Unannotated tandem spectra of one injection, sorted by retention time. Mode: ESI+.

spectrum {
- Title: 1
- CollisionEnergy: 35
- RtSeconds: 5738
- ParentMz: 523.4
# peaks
(184.0, 30%)
(185.0, 4%)
(505.3, 100%)
}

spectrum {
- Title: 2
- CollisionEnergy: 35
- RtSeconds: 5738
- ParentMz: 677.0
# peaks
(239.1, 14%)
(478.6, 12%)
(491.7, 19%)
(503.6, 13%)
(515.1, 13%)
(587.5, 15%)
(615.4, 25%)
(617.5, 30%)
(619.7, 20%)
(621.7, 14%)
(630.8, 20%)
(637.9, 13%)
(658.6, 100%)
(659.5, 28%)
}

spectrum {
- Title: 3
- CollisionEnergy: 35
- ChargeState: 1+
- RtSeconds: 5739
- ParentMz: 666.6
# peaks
(324.6, 23%)
(395.5, 24%)
(399.4, 16%)
(406.8, 16%)
(417.1, 20%)
(451.4, 17%)
(459.6, 22%)
(475.5, 16%)
(549.5, 17%)
(593.3, 17%)
(607.8, 24%)
(632.2, 35%)
(648.7, 17%)
(649.6, 100%)
}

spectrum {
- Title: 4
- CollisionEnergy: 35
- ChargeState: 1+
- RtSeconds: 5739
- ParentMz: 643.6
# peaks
(253.1, 13%)
(333.2, 15%)
(335.4, 79%)
(336.5, 25%)
(353.2, 10%)
(425.7, 15%)
(447.5, 13%)
(519.9, 11%)
(555.8, 12%)
(569.5, 11%)
(583.3, 16%)
(585.1, 10%)
(606.8, 13%)
(625.4, 100%)
}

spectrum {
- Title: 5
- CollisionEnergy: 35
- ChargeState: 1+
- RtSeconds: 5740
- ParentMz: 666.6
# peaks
(243.3, 22%)
(373.6, 26%)
(476.3, 34%)
(553.2, 47%)
(578.4, 23%)
(579.2, 26%)
(592.3, 54%)
(608.5, 28%)
(610.2, 30%)
(620.5, 24%)
(631.3, 88%)
(634.4, 23%)
(648.6, 100%)
(649.3, 41%)
}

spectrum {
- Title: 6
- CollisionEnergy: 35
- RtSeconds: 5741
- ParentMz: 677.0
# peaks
(309.4, 44%)
(369.1, 51%)
(399.3, 42%)
(445.2, 45%)
(461.3, 47%)
(465.4, 44%)
(517.2, 39%)
(617.5, 74%)
(619.4, 73%)
(630.2, 40%)
(631.4, 53%)
(648.5, 65%)
(658.7, 100%)
(659.6, 75%)
}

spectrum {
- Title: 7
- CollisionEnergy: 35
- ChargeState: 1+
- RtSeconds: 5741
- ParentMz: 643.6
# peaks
(204.2, 16%)
(237.1, 13%)
(254.1, 12%)
(271.1, 18%)
(335.5, 79%)
(336.5, 25%)
(381.2, 15%)
(411.2, 14%)
(523.3, 17%)
(569.0, 28%)
(583.4, 27%)
(585.3, 13%)
(601.8, 15%)
(625.3, 100%)
}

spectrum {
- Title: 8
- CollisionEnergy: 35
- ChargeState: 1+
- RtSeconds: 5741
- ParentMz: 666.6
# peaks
(255.1, 12%)
(371.1, 10%)
(417.6, 27%)
(458.7, 15%)
(497.5, 9%)
(545.4, 11%)
(576.2, 9%)
(579.4, 11%)
(607.4, 10%)
(618.0, 16%)
(631.5, 10%)
(637.2, 11%)
(649.5, 100%)
(650.4, 10%)
}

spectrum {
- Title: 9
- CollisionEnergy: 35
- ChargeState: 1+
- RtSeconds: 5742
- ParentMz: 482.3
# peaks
(257.0, 5%)
(338.5, 7%)
(341.3, 76%)
(362.7, 8%)
(384.3, 5%)
(394.3, 8%)
(406.4, 5%)
(422.3, 9%)
(441.1, 8%)
(446.3, 25%)
(454.4, 9%)
(463.6, 12%)
(464.4, 100%)
(473.8, 6%)
}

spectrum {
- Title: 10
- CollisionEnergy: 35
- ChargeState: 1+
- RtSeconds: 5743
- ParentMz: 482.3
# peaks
(292.2, 8%)
(294.2, 10%)
(341.4, 62%)
(385.9, 11%)
(411.9, 8%)
(420.6, 6%)
(421.4, 6%)
(423.9, 8%)
(429.1, 6%)
(441.4, 5%)
(447.2, 6%)
(455.3, 7%)
(463.6, 8%)
(464.3, 100%)
}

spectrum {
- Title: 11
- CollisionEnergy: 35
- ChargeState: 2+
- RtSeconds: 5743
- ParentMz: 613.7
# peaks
(272.8, 15%)
(306.8, 19%)
(429.3, 19%)
(553.3, 15%)
(555.1, 15%)
(556.6, 14%)
(572.1, 100%)
(572.8, 19%)
(573.5, 21%)
(578.6, 32%)
(591.8, 18%)
(595.3, 28%)
(596.3, 92%)
(597.1, 62%)
}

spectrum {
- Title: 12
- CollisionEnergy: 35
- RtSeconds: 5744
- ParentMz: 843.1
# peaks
(381.5, 42%)
(413.3, 48%)
(515.4, 55%)
(582.5, 37%)
(591.4, 32%)
(715.3, 48%)
(743.7, 63%)
(782.7, 53%)
(784.7, 35%)
(799.8, 33%)
(809.0, 58%)
(824.3, 100%)
(824.9, 40%)
(825.6, 90%)
}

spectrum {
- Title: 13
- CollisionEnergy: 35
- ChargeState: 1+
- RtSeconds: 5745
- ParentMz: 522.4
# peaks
(184.0, 32%)
(504.4, 100%)
}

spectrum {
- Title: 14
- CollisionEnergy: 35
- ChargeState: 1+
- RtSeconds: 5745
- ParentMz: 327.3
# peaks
(96.9, 2%)
(128.8, 4%)
(129.8, 3%)
(142.9, 3%)
(154.9, 3%)
(214.1, 5%)
(228.1, 4%)
(249.3, 3%)
(250.2, 9%)
(282.2, 6%)
(292.2, 4%)
(310.2, 100%)
}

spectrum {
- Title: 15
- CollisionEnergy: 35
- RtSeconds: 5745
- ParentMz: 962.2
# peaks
(286.0, 44%)
(311.4, 57%)
(314.2, 100%)
(353.0, 43%)
(467.4, 85%)
(533.6, 58%)
(647.4, 55%)
(713.4, 47%)
(719.5, 40%)
(765.3, 46%)
(790.7, 45%)
(929.9, 61%)
(943.7, 62%)
(944.3, 73%)
}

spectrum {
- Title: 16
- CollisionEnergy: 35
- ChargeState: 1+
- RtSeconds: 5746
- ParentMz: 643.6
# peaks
(287.3, 15%)
(335.4, 13%)
(336.5, 20%)
(356.7, 11%)
(392.5, 12%)
(452.5, 15%)
(459.2, 12%)
(531.3, 11%)
(540.5, 13%)
(580.1, 15%)
(599.5, 14%)
(608.8, 37%)
(626.3, 100%)
(627.4, 44%)
}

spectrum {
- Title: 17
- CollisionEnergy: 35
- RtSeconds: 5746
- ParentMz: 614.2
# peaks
(197.1, 15%)
(429.2, 18%)
(509.3, 15%)
(539.2, 20%)
(567.9, 15%)
(571.9, 19%)
(572.5, 100%)
(573.4, 25%)
(578.4, 14%)
(579.4, 15%)
(582.8, 13%)
(595.2, 39%)
(596.4, 48%)
(597.3, 61%)
}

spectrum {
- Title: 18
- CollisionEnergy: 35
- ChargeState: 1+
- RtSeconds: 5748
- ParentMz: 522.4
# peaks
(184.1, 34%)
(504.4, 100%)
}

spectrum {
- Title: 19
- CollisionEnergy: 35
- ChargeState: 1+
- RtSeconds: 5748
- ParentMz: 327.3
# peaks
(111.0, 3%)
(128.8, 5%)
(129.9, 3%)
(143.0, 2%)
(213.1, 4%)
(214.2, 4%)
(227.2, 3%)
(228.1, 3%)
(249.1, 3%)
(250.3, 7%)
(282.3, 7%)
(292.4, 4%)
(309.4, 11%)
(310.3, 100%)
}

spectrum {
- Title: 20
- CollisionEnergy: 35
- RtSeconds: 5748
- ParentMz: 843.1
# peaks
(421.3, 73%)
(435.4, 87%)
(466.5, 91%)
(569.2, 97%)
(572.6, 56%)
(619.1, 57%)
(664.6, 77%)
(713.3, 65%)
(755.6, 73%)
(769.4, 55%)
(809.8, 65%)
(815.4, 60%)
(825.6, 100%)
(843.0, 55%)
}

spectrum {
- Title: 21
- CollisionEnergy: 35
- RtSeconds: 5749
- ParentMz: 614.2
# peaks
(323.4, 14%)
(381.4, 15%)
(443.6, 14%)
(505.4, 14%)
(521.0, 13%)
(525.4, 19%)
(529.2, 21%)
(553.4, 14%)
(572.3, 100%)
(573.4, 16%)
(579.2, 15%)
(595.3, 32%)
(596.2, 49%)
(597.2, 78%)
}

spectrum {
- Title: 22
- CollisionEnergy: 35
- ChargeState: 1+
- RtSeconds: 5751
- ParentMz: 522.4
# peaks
(184.0, 37%)
(504.4, 100%)
}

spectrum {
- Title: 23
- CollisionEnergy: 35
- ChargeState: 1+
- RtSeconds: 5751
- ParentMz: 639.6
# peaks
(249.5, 6%)
(369.3, 21%)
(371.4, 24%)
(387.3, 32%)
(389.3, 95%)
(406.9, 50%)
(465.6, 6%)
(519.4, 6%)
(565.1, 11%)
(579.4, 7%)
(603.5, 7%)
(611.6, 28%)
(621.4, 100%)
(622.6, 8%)
}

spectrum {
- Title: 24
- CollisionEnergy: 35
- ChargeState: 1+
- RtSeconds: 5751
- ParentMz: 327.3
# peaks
(110.9, 2%)
(128.9, 4%)
(130.0, 3%)
(142.9, 3%)
(144.0, 2%)
(213.3, 3%)
(214.1, 4%)
(227.1, 3%)
(228.1, 4%)
(249.5, 2%)
(250.3, 6%)
(282.3, 4%)
(292.2, 3%)
(310.2, 100%)
}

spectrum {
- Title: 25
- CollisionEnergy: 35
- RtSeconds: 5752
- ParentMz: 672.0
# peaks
(265.4, 9%)
(417.3, 10%)
(419.2, 12%)
(449.1, 13%)
(483.3, 17%)
(503.4, 22%)
(507.3, 10%)
(583.4, 10%)
(613.6, 12%)
(618.4, 13%)
(625.5, 15%)
(636.1, 14%)
(653.5, 100%)
(654.5, 26%)
}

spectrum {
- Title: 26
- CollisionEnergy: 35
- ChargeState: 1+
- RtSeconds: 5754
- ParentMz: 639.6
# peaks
(205.0, 10%)
(369.4, 17%)
(371.4, 17%)
(373.2, 12%)
(387.1, 28%)
(388.5, 13%)
(389.3, 90%)
(406.9, 55%)
(535.3, 10%)
(595.4, 11%)
(607.3, 9%)
(611.6, 42%)
(621.4, 100%)
(622.3, 14%)
}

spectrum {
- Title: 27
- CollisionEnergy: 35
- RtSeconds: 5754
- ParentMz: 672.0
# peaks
(265.2, 20%)
(364.7, 12%)
(393.2, 9%)
(409.1, 16%)
(419.4, 16%)
(455.2, 11%)
(523.4, 15%)
(541.8, 9%)
(613.7, 17%)
(625.6, 9%)
(635.4, 15%)
(636.1, 10%)
(653.4, 100%)
(654.5, 34%)
}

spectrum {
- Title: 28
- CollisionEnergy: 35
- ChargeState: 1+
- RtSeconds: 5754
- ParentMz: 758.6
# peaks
(417.1, 56%)
(435.3, 27%)
(450.9, 29%)
(467.6, 36%)
(566.5, 51%)
(573.7, 32%)
(604.6, 27%)
(628.3, 52%)
(700.0, 27%)
(721.3, 33%)
(723.0, 74%)
(726.0, 28%)
(739.9, 32%)
(740.6, 100%)
}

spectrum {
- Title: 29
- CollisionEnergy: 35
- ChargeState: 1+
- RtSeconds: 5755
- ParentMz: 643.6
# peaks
(235.3, 23%)
(335.7, 40%)
(336.5, 31%)
(337.6, 26%)
(441.7, 18%)
(459.2, 36%)
(583.8, 25%)
(585.6, 19%)
(597.0, 19%)
(598.1, 18%)
(599.9, 18%)
(608.7, 25%)
(626.3, 100%)
(627.5, 80%)
}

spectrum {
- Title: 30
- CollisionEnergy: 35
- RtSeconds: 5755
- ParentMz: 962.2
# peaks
(317.2, 96%)
(319.5, 88%)
(432.2, 100%)
(487.6, 85%)
(495.4, 74%)
(513.1, 72%)
(535.3, 71%)
(543.5, 71%)
(601.6, 96%)
(651.5, 73%)
(697.6, 85%)
(739.3, 74%)
(765.9, 89%)
(928.7, 72%)
}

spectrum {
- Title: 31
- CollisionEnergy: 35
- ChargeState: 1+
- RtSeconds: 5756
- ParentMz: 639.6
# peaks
(249.3, 8%)
(365.1, 7%)
(369.2, 12%)
(371.2, 17%)
(373.4, 7%)
(387.2, 19%)
(389.3, 100%)
(406.9, 58%)
(551.3, 9%)
(563.3, 11%)
(579.6, 8%)
(611.5, 21%)
(621.6, 84%)
(622.6, 7%)
}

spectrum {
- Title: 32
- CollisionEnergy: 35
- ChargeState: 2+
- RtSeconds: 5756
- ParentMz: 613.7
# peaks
(307.4, 13%)
(310.0, 12%)
(338.9, 12%)
(379.4, 16%)
(385.1, 12%)
(547.4, 13%)
(554.6, 23%)
(572.3, 93%)
(573.3, 42%)
(578.5, 12%)
(579.1, 32%)
(586.4, 19%)
(596.6, 100%)
(597.4, 81%)
}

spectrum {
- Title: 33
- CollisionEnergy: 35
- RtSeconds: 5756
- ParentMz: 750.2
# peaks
(375.4, 15%)
(403.4, 14%)
(408.4, 21%)
(469.4, 16%)
(539.7, 19%)
(589.3, 13%)
(617.5, 22%)
(629.3, 15%)
(641.3, 14%)
(650.9, 14%)
(661.3, 25%)
(691.3, 25%)
(731.4, 100%)
(732.5, 29%)
}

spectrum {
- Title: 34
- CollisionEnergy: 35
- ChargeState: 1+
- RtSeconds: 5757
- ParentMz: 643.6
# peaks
(309.4, 14%)
(313.0, 15%)
(314.8, 11%)
(335.4, 12%)
(336.3, 15%)
(371.4, 17%)
(372.7, 15%)
(459.2, 100%)
(602.3, 13%)
(609.0, 23%)
(620.7, 10%)
(626.0, 34%)
(626.7, 60%)
(627.5, 18%)
}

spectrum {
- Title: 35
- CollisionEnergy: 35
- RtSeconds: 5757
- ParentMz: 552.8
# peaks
(213.2, 20%)
(263.1, 17%)
(293.2, 19%)
(347.3, 27%)
(421.1, 34%)
(447.2, 16%)
(479.4, 21%)
(489.3, 20%)
(503.5, 16%)
(517.3, 58%)
(519.9, 18%)
(521.4, 34%)
(534.3, 100%)
(535.1, 62%)
}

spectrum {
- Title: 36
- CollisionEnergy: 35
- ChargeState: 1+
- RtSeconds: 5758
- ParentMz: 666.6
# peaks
(311.4, 23%)
(337.6, 19%)
(507.6, 19%)
(533.8, 20%)
(535.5, 40%)
(579.2, 63%)
(589.9, 22%)
(592.9, 26%)
(607.3, 42%)
(621.4, 40%)
(623.1, 37%)
(631.9, 23%)
(649.6, 100%)
(650.6, 36%)
}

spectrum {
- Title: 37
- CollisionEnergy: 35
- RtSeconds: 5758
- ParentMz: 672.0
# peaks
(265.4, 14%)
(417.3, 7%)
(506.1, 8%)
(523.8, 8%)
(539.4, 10%)
(551.2, 8%)
(559.0, 10%)
(585.6, 10%)
(612.5, 7%)
(626.7, 8%)
(635.3, 11%)
(636.2, 13%)
(653.5, 100%)
(654.5, 19%)
}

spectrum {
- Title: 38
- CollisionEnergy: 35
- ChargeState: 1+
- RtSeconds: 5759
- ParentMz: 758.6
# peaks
(230.1, 44%)
(266.1, 31%)
(373.3, 47%)
(476.9, 61%)
(547.5, 31%)
(599.6, 40%)
(686.3, 34%)
(721.7, 100%)
(723.4, 57%)
(726.0, 53%)
(728.8, 31%)
(734.0, 37%)
(739.8, 53%)
(758.9, 69%)
}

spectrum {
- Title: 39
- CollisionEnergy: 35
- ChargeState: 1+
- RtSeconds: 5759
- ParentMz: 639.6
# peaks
(333.3, 18%)
(371.5, 18%)
(372.2, 14%)
(387.2, 32%)
(389.2, 68%)
(390.4, 50%)
(407.1, 47%)
(408.1, 36%)
(605.2, 22%)
(608.4, 14%)
(612.5, 21%)
(621.4, 50%)
(622.4, 100%)
(623.1, 20%)
}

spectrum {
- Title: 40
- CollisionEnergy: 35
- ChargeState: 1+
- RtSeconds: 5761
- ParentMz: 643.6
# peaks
(223.2, 19%)
(335.5, 100%)
(336.5, 68%)
(383.4, 15%)
(397.3, 17%)
(453.4, 19%)
(539.4, 18%)
(563.1, 15%)
(568.4, 17%)
(569.3, 15%)
(585.7, 31%)
(607.3, 36%)
(625.4, 99%)
(626.5, 18%)
}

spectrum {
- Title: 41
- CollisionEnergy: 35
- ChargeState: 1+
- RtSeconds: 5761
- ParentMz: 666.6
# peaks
(206.2, 9%)
(363.3, 10%)
(419.3, 15%)
(439.4, 15%)
(467.6, 8%)
(493.5, 23%)
(495.6, 9%)
(519.5, 9%)
(537.2, 11%)
(593.4, 23%)
(631.9, 14%)
(632.7, 9%)
(637.3, 12%)
(649.5, 100%)
}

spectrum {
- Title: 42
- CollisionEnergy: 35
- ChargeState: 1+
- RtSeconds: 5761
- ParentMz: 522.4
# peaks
(184.0, 37%)
(185.0, 13%)
(435.3, 3%)
(504.6, 29%)
(505.5, 100%)
}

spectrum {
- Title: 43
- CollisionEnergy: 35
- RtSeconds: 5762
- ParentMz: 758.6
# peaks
(321.1, 35%)
(335.2, 35%)
(342.4, 44%)
(367.8, 35%)
(391.2, 41%)
(497.7, 61%)
(503.0, 34%)
(573.0, 61%)
(582.8, 41%)
(678.4, 36%)
(725.9, 59%)
(739.4, 48%)
(740.4, 100%)
(741.3, 58%)
}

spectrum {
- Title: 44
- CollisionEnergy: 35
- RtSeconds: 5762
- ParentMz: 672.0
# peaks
(265.3, 18%)
(341.3, 10%)
(417.5, 11%)
(465.3, 8%)
(525.5, 12%)
(527.1, 8%)
(561.7, 9%)
(583.0, 19%)
(611.6, 33%)
(613.6, 12%)
(625.2, 8%)
(636.5, 18%)
(653.5, 100%)
(654.4, 16%)
}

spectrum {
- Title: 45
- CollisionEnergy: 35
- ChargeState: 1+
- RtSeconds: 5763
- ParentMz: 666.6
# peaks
(213.2, 17%)
(297.4, 22%)
(422.3, 16%)
(518.2, 23%)
(548.2, 15%)
(558.9, 15%)
(585.4, 15%)
(592.3, 29%)
(594.1, 21%)
(599.3, 19%)
(606.4, 17%)
(620.3, 18%)
(648.5, 100%)
(649.5, 25%)
}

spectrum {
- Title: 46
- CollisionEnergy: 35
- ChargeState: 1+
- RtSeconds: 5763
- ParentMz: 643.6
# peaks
(308.3, 13%)
(334.7, 25%)
(335.4, 100%)
(336.5, 50%)
(337.2, 21%)
(339.2, 15%)
(355.4, 13%)
(408.8, 14%)
(511.4, 14%)
(579.4, 18%)
(593.8, 12%)
(607.6, 21%)
(625.4, 79%)
(626.2, 13%)
}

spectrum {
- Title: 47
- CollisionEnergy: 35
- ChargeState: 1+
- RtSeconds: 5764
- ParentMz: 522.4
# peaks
(184.1, 29%)
(185.0, 7%)
(435.3, 2%)
(481.8, 3%)
(491.8, 3%)
(504.4, 8%)
(505.5, 100%)
}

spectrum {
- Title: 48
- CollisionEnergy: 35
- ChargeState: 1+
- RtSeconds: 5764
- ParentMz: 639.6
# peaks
(333.5, 23%)
(371.3, 40%)
(387.3, 30%)
(388.3, 50%)
(389.3, 93%)
(390.4, 86%)
(407.5, 73%)
(408.2, 19%)
(604.6, 17%)
(605.2, 41%)
(612.5, 37%)
(621.6, 49%)
(622.5, 100%)
(623.1, 22%)
}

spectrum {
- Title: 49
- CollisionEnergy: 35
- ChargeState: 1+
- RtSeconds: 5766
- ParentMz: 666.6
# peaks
(336.1, 18%)
(349.5, 14%)
(387.6, 13%)
(507.3, 16%)
(567.8, 14%)
(606.5, 24%)
(608.4, 15%)
(609.3, 15%)
(620.7, 24%)
(630.1, 18%)
(631.1, 22%)
(639.1, 18%)
(648.4, 100%)
(649.4, 38%)
}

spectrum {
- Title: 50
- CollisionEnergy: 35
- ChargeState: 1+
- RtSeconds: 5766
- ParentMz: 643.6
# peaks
(309.4, 16%)
(335.3, 98%)
(336.4, 22%)
(371.9, 16%)
(389.3, 16%)
(397.2, 17%)
(555.4, 13%)
(569.4, 18%)
(576.0, 16%)
(585.3, 28%)
(620.6, 16%)
(625.5, 100%)
(626.2, 16%)
(643.7, 44%)
}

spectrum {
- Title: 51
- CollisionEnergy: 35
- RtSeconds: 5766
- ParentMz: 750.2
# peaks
(226.1, 14%)
(335.4, 17%)
(489.4, 13%)
(491.0, 12%)
(503.2, 17%)
(518.8, 22%)
(620.4, 19%)
(647.7, 19%)
(689.4, 37%)
(690.4, 12%)
(703.3, 28%)
(713.9, 17%)
(731.4, 100%)
(732.3, 22%)
}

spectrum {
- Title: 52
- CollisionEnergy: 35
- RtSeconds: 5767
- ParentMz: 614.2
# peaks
(307.2, 19%)
(349.4, 22%)
(531.4, 14%)
(551.6, 19%)
(555.2, 27%)
(565.4, 14%)
(567.5, 40%)
(572.2, 100%)
(573.3, 48%)
(578.3, 17%)
(579.4, 17%)
(595.4, 37%)
(596.4, 37%)
(597.4, 92%)
}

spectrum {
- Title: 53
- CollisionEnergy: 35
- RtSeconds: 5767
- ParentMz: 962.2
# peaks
(457.3, 85%)
(583.4, 48%)
(614.7, 78%)
(626.6, 45%)
(631.4, 50%)
(673.5, 44%)
(723.5, 100%)
(771.0, 63%)
(842.0, 45%)
(852.4, 42%)
(866.0, 68%)
(901.6, 45%)
(943.5, 60%)
(945.3, 45%)
}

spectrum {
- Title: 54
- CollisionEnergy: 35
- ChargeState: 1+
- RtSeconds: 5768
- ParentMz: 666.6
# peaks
(316.2, 17%)
(450.5, 23%)
(536.6, 18%)
(579.1, 21%)
(585.6, 21%)
(591.9, 17%)
(603.4, 37%)
(606.5, 56%)
(607.7, 23%)
(610.2, 21%)
(623.8, 21%)
(630.6, 49%)
(648.4, 100%)
(649.8, 30%)
}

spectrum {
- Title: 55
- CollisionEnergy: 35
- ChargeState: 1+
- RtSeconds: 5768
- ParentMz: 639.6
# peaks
(333.6, 18%)
(371.2, 33%)
(387.0, 21%)
(388.3, 34%)
(389.3, 72%)
(390.3, 46%)
(406.4, 17%)
(407.1, 34%)
(408.1, 27%)
(605.0, 28%)
(611.6, 19%)
(612.4, 23%)
(621.5, 61%)
(622.5, 100%)
}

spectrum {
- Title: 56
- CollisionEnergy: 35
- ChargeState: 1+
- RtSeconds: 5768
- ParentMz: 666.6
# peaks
(219.9, 20%)
(440.4, 20%)
(473.5, 18%)
(524.0, 38%)
(542.3, 16%)
(552.5, 21%)
(578.5, 26%)
(592.7, 25%)
(614.0, 20%)
(623.7, 20%)
(633.5, 38%)
(636.2, 34%)
(650.6, 100%)
(651.4, 28%)
}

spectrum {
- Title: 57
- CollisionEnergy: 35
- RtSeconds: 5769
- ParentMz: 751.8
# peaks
(373.5, 29%)
(391.3, 20%)
(457.0, 18%)
(459.4, 24%)
(477.3, 18%)
(491.4, 15%)
(563.4, 27%)
(605.2, 18%)
(620.4, 24%)
(627.1, 16%)
(677.3, 20%)
(691.4, 23%)
(733.4, 100%)
(751.6, 17%)
}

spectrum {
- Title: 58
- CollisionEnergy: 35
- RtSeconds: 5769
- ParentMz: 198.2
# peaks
(69.0, 49%)
(78.9, 28%)
(80.9, 42%)
(82.8, 100%)
(92.9, 39%)
(94.9, 48%)
(96.9, 86%)
(99.8, 39%)
(106.9, 52%)
(110.9, 35%)
(114.0, 32%)
(120.9, 44%)
(128.0, 27%)
(180.1, 27%)
}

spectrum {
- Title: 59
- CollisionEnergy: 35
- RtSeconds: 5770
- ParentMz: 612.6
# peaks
(211.2, 12%)
(357.2, 16%)
(411.2, 14%)
(427.2, 19%)
(475.4, 18%)
(545.3, 17%)
(549.3, 12%)
(559.3, 12%)
(570.4, 18%)
(576.1, 31%)
(577.1, 28%)
(581.0, 16%)
(594.3, 100%)
(595.3, 75%)
}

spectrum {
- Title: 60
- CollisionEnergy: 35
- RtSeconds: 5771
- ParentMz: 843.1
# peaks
(399.1, 45%)
(482.3, 42%)
(558.8, 79%)
(574.7, 40%)
(621.3, 46%)
(652.6, 49%)
(681.3, 63%)
(694.6, 69%)
(712.4, 45%)
(740.4, 58%)
(755.8, 40%)
(776.8, 100%)
(779.6, 41%)
(825.9, 59%)
}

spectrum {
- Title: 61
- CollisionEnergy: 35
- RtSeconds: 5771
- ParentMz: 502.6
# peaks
(221.0, 8%)
(259.0, 9%)
(359.4, 16%)
(368.4, 9%)
(370.2, 17%)
(371.4, 10%)
(385.1, 14%)
(438.1, 11%)
(453.3, 11%)
(458.3, 14%)
(467.3, 8%)
(471.4, 10%)
(484.3, 55%)
(485.3, 100%)
}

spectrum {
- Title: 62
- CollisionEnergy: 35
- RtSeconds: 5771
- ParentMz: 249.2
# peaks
(81.0, 7%)
(95.1, 10%)
(109.0, 11%)
(114.9, 49%)
(116.8, 12%)
(122.9, 11%)
(172.3, 12%)
(173.1, 100%)
(174.9, 12%)
(193.2, 8%)
(203.1, 16%)
(207.1, 9%)
(208.0, 8%)
(231.2, 54%)
}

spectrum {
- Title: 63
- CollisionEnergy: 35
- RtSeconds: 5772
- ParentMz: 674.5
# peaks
(324.3, 24%)
(336.5, 25%)
(421.2, 21%)
(498.5, 24%)
(514.3, 21%)
(568.2, 27%)
(571.4, 24%)
(614.6, 25%)
(616.6, 41%)
(628.5, 29%)
(629.5, 36%)
(638.8, 46%)
(655.6, 100%)
(656.8, 41%)
}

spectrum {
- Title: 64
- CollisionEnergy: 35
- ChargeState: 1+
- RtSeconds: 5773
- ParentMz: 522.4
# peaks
(184.1, 34%)
(504.4, 100%)
}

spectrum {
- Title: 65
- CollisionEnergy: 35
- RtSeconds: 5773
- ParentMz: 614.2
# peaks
(307.3, 26%)
(391.2, 13%)
(415.2, 15%)
(468.4, 12%)
(506.8, 12%)
(521.6, 11%)
(539.3, 16%)
(553.5, 13%)
(572.2, 100%)
(573.3, 33%)
(578.6, 27%)
(595.4, 46%)
(596.4, 56%)
(597.4, 51%)
}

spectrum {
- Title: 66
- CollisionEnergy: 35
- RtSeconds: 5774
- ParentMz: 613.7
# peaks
(305.4, 13%)
(383.3, 17%)
(425.3, 15%)
(444.7, 11%)
(483.1, 14%)
(509.4, 15%)
(555.4, 16%)
(572.1, 100%)
(577.4, 39%)
(578.2, 15%)
(581.4, 12%)
(586.3, 23%)
(595.4, 99%)
(596.3, 34%)
}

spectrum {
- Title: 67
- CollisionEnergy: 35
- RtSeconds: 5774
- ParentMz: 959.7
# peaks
(347.5, 39%)
(353.6, 46%)
(419.6, 27%)
(472.9, 49%)
(487.6, 57%)
(542.7, 57%)
(593.9, 30%)
(641.4, 39%)
(677.6, 51%)
(796.8, 37%)
(899.7, 31%)
(925.4, 59%)
(929.7, 37%)
(941.2, 100%)
}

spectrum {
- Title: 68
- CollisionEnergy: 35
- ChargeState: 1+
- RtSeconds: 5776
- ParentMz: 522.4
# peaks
(184.0, 35%)
(504.4, 100%)
}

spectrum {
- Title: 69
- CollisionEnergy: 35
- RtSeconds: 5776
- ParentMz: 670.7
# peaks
(277.3, 24%)
(365.4, 20%)
(554.4, 31%)
(556.5, 22%)
(580.6, 28%)
(583.4, 41%)
(585.4, 26%)
(598.6, 20%)
(617.4, 34%)
(621.1, 21%)
(625.4, 22%)
(634.3, 65%)
(652.3, 100%)
(653.3, 29%)
}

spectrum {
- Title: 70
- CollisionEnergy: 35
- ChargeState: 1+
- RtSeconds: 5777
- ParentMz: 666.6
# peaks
(280.3, 22%)
(313.2, 15%)
(331.1, 14%)
(357.3, 20%)
(420.9, 18%)
(445.3, 16%)
(580.4, 19%)
(601.2, 14%)
(624.8, 25%)
(632.6, 16%)
(633.4, 18%)
(650.1, 67%)
(650.7, 100%)
(651.3, 30%)
}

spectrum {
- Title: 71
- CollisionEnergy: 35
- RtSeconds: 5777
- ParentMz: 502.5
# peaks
(184.9, 36%)
(197.0, 37%)
(281.3, 67%)
(333.5, 60%)
(354.8, 47%)
(361.6, 52%)
(370.0, 39%)
(441.3, 37%)
(445.5, 41%)
(458.9, 82%)
(466.7, 40%)
(471.2, 49%)
(484.5, 100%)
(485.3, 70%)
}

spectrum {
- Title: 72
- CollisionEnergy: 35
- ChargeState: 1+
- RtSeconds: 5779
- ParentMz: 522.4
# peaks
(184.1, 39%)
(504.5, 100%)
}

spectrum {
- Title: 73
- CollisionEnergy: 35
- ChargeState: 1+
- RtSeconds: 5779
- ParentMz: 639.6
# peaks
(283.3, 8%)
(369.2, 15%)
(371.2, 22%)
(387.2, 40%)
(388.3, 8%)
(389.3, 100%)
(405.1, 8%)
(406.4, 19%)
(407.0, 47%)
(509.4, 9%)
(604.1, 12%)
(611.5, 28%)
(621.5, 98%)
(622.5, 10%)
}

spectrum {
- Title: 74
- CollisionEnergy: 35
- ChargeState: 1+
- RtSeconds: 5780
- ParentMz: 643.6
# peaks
(309.2, 7%)
(336.0, 7%)
(336.7, 8%)
(353.1, 5%)
(371.2, 7%)
(415.2, 5%)
(459.3, 100%)
(514.3, 8%)
(557.6, 4%)
(591.1, 5%)
(609.0, 9%)
(614.8, 5%)
(626.4, 25%)
(627.2, 20%)
}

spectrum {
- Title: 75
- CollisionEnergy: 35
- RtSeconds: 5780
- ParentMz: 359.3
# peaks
(123.0, 2%)
(132.9, 3%)
(148.1, 5%)
(233.2, 7%)
(235.3, 3%)
(247.1, 5%)
(251.2, 34%)
(265.2, 9%)
(283.2, 3%)
(314.7, 3%)
(315.3, 5%)
(331.4, 2%)
(341.3, 100%)
(342.1, 3%)
}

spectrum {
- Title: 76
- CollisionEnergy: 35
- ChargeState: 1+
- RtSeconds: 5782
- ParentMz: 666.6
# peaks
(311.3, 11%)
(335.3, 14%)
(401.2, 9%)
(405.3, 7%)
(435.4, 13%)
(453.3, 8%)
(469.4, 8%)
(475.5, 11%)
(479.5, 8%)
(547.4, 9%)
(609.4, 9%)
(631.5, 28%)
(649.4, 100%)
(650.5, 10%)
}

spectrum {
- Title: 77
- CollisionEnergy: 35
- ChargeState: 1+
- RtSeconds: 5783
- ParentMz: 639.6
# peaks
(219.0, 9%)
(271.2, 6%)
(317.2, 8%)
(369.3, 13%)
(371.3, 19%)
(375.2, 6%)
(387.1, 24%)
(389.4, 100%)
(406.9, 57%)
(509.4, 8%)
(563.0, 6%)
(595.4, 8%)
(611.5, 25%)
(621.4, 77%)
}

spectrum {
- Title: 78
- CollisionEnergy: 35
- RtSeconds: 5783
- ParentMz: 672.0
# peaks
(401.0, 7%)
(417.3, 9%)
(419.1, 8%)
(463.3, 7%)
(479.7, 6%)
(503.3, 7%)
(551.2, 7%)
(583.2, 13%)
(613.4, 10%)
(625.1, 8%)
(626.6, 9%)
(636.4, 10%)
(653.4, 100%)
(654.5, 11%)
}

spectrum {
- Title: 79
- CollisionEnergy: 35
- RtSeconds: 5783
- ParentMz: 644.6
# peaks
(221.0, 3%)
(267.3, 3%)
(336.3, 14%)
(390.4, 5%)
(422.2, 4%)
(459.2, 100%)
(514.8, 3%)
(563.3, 4%)
(567.1, 5%)
(570.2, 4%)
(590.6, 6%)
(609.0, 9%)
(626.3, 9%)
(627.0, 19%)
}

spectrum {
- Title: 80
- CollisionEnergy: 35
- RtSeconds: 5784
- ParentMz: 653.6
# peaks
(323.3, 5%)
(347.4, 5%)
(355.4, 5%)
(371.4, 4%)
(383.3, 15%)
(387.3, 6%)
(389.3, 11%)
(401.3, 12%)
(403.4, 6%)
(443.4, 8%)
(595.3, 4%)
(599.6, 7%)
(618.2, 7%)
(635.6, 100%)
}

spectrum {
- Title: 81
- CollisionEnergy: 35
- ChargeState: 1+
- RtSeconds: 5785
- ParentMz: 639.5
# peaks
(249.3, 7%)
(369.4, 16%)
(371.3, 33%)
(387.3, 35%)
(389.3, 87%)
(406.5, 10%)
(407.1, 42%)
(425.3, 7%)
(491.6, 6%)
(509.2, 10%)
(611.4, 32%)
(620.9, 12%)
(621.6, 100%)
(622.4, 7%)
}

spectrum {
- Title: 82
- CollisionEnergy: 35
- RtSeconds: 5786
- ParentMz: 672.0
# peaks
(265.4, 10%)
(411.1, 6%)
(417.2, 8%)
(419.2, 10%)
(427.3, 8%)
(449.4, 6%)
(511.2, 6%)
(523.3, 7%)
(583.4, 9%)
(613.5, 8%)
(619.6, 7%)
(635.9, 13%)
(653.5, 100%)
(654.6, 17%)
}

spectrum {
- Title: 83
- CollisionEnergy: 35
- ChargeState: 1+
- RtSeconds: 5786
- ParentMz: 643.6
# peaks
(307.2, 4%)
(335.8, 9%)
(336.6, 11%)
(411.4, 4%)
(459.3, 100%)
(463.4, 5%)
(508.1, 4%)
(523.1, 3%)
(559.5, 4%)
(581.1, 7%)
(608.6, 9%)
(609.3, 9%)
(626.4, 31%)
(627.2, 12%)
}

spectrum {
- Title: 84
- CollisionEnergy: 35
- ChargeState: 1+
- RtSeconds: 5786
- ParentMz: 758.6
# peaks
(301.2, 29%)
(365.3, 30%)
(379.0, 25%)
(467.6, 27%)
(496.4, 36%)
(502.7, 44%)
(614.9, 38%)
(660.6, 36%)
(697.6, 47%)
(698.8, 54%)
(700.9, 34%)
(739.6, 69%)
(740.6, 100%)
(758.6, 33%)
}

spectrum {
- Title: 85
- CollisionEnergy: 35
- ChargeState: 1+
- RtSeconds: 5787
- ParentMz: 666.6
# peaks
(311.3, 19%)
(389.4, 14%)
(406.9, 11%)
(463.7, 9%)
(481.3, 20%)
(489.4, 12%)
(495.3, 23%)
(555.3, 13%)
(565.4, 12%)
(577.5, 11%)
(579.6, 27%)
(609.4, 12%)
(621.4, 31%)
(649.4, 100%)
}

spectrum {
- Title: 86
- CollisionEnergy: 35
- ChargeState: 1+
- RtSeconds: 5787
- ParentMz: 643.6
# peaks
(335.4, 100%)
(337.2, 20%)
(370.6, 17%)
(371.4, 16%)
(441.4, 16%)
(451.2, 20%)
(513.2, 15%)
(569.3, 19%)
(597.2, 16%)
(607.9, 22%)
(624.8, 19%)
(625.5, 68%)
(626.3, 18%)
(643.7, 16%)
}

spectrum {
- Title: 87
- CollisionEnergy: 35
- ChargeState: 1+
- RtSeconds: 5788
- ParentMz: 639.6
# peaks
(218.8, 9%)
(345.2, 6%)
(369.4, 11%)
(371.4, 17%)
(373.3, 9%)
(387.2, 30%)
(389.4, 100%)
(405.7, 7%)
(406.9, 47%)
(475.4, 9%)
(579.3, 8%)
(580.8, 9%)
(611.5, 17%)
(621.5, 94%)
}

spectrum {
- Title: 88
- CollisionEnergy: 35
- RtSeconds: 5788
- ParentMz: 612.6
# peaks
(305.4, 26%)
(465.7, 14%)
(471.5, 20%)
(527.1, 17%)
(549.6, 13%)
(552.5, 13%)
(556.2, 27%)
(563.4, 35%)
(567.3, 12%)
(570.3, 15%)
(577.0, 38%)
(579.6, 12%)
(594.4, 100%)
(595.3, 59%)
}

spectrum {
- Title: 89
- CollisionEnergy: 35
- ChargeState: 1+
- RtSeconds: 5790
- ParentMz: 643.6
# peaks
(335.5, 60%)
(336.5, 21%)
(341.2, 15%)
(430.4, 10%)
(432.7, 11%)
(555.4, 10%)
(569.4, 9%)
(583.6, 15%)
(589.7, 9%)
(597.2, 25%)
(606.8, 10%)
(625.2, 100%)
(626.2, 20%)
(643.9, 11%)
}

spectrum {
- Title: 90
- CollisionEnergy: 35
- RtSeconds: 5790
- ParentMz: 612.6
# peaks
(305.4, 39%)
(377.2, 24%)
(478.4, 26%)
(487.6, 25%)
(524.3, 29%)
(549.2, 22%)
(552.5, 20%)
(563.4, 30%)
(567.5, 28%)
(576.2, 48%)
(577.1, 52%)
(580.8, 22%)
(594.6, 100%)
(595.3, 57%)
}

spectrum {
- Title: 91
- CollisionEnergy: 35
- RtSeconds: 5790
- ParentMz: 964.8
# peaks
(334.9, 44%)
(365.1, 31%)
(588.5, 31%)
(645.6, 29%)
(704.8, 34%)
(711.7, 25%)
(773.6, 38%)
(813.9, 45%)
(862.4, 34%)
(883.0, 24%)
(884.5, 68%)
(916.7, 35%)
(918.6, 100%)
(925.1, 74%)
}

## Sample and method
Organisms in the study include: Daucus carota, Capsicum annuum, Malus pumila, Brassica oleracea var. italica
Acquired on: LTQ-FT (Thermo Fisher Scientific)
This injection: isolate: KDRI2022_SE62_KP010; organism: Citrus unshiu; tissue: peeled fruit
Study: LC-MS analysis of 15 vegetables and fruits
